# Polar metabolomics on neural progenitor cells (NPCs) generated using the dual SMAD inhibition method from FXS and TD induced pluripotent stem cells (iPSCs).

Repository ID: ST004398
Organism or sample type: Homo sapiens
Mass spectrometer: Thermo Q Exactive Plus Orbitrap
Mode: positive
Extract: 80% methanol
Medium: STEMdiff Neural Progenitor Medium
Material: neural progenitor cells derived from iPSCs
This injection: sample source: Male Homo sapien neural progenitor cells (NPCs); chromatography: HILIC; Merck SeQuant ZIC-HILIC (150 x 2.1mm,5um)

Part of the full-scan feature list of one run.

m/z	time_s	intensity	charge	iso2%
151.075	948	3.8e4	-	-
142.098	948	3.6e4	-	-
274.994	949	6.9e4	-	-
151.112	949	3.5e4	-	-
139.050	951	5.3e4	-	-
186.008	951	4.7e4	-	-
202.144	951	4.5e4	-	-
115.076	951	4.3e4	-	-
211.169	951	4.0e4	-	-
165.102	951	3.4e4	-	-
150.066	952	4.2e4	-	-
157.170	952	4.1e4	-	-
171.138	952	4.0e4	-	-
227.164	952	3.5e4	-	-
99.067	954	4.9e4	-	-
246.170	954	4.2e4	-	-
201.160	954	4.1e4	-	-
182.092	954	3.4e4	-	-
197.129	955	4.2e4	-	-
176.093	955	3.1e4	-	-
233.968	957	5.3e4	-	-
147.055	957	4.3e4	-	-
171.157	957	4.1e4	-	-
208.169	957	3.7e4	-	-
187.144	957	3.2e4	-	-
150.103	958	4.8e4	-	-
123.051	958	4.1e4	-	-
251.070	958	4.1e4	-	-
178.086	958	3.4e4	-	-
227.127	958	3.1e4	-	-
245.136	959	7.6e4	-	-
127.123	959	4.8e4	-	-
97.085	959	3.9e4	-	-
179.990	959	3.8e4	-	-
142.061	961	4.2e4	-	-
225.185	961	4.1e4	-	-
255.159	961	3.6e4	-	-
124.004	961	3.5e4	-	-
133.076	961	3.5e4	-	-
378.900	962	5.3e4	-	-
193.095	962	4.9e4	-	-
165.077	962	4.7e4	-	-
193.143	962	4.4e4	-	-
126.103	962	3.7e4	-	-
132.077	964	5.4e5	-	-
147.076	964	5.1e5	-	-
239.106	964	3.8e5	-	-
199.097	964	4.3e4	-	-
232.169	964	4.3e4	-	-
184.133	964	4.2e4	-	-
183.149	965	4.1e4	-	-
219.989	965	3.8e4	-	-
199.108	965	3.8e4	-	-
159.100	965	3.6e4	-	-
167.082	967	5.4e4	-	-
448.290	967	4.7e4	-	-
137.096	967	4.3e4	-	-
108.081	968	4.2e4	-	-
227.164	968	3.9e4	-	-
297.242	968	3.6e4	-	-
275.175	968	3.3e4	-	-
133.086	970	4.7e4	-	-
88.096	970	4.4e4	-	-
250.201	970	3.7e4	-	-
124.112	971	5.3e4	-	-
120.102	972	4.4e4	-	-
140.071	974	4.9e4	-	-
181.097	974	4.1e4	-	-
127.123	975	4.3e4	-	-
408.272	977	4.0e4	-	-
251.164	977	4.0e4	-	-
190.050	978	3.9e4	-	-
209.117	978	3.5e4	-	-
232.169	981	4.0e4	-	-
101.035	984	3.4e4	-	-
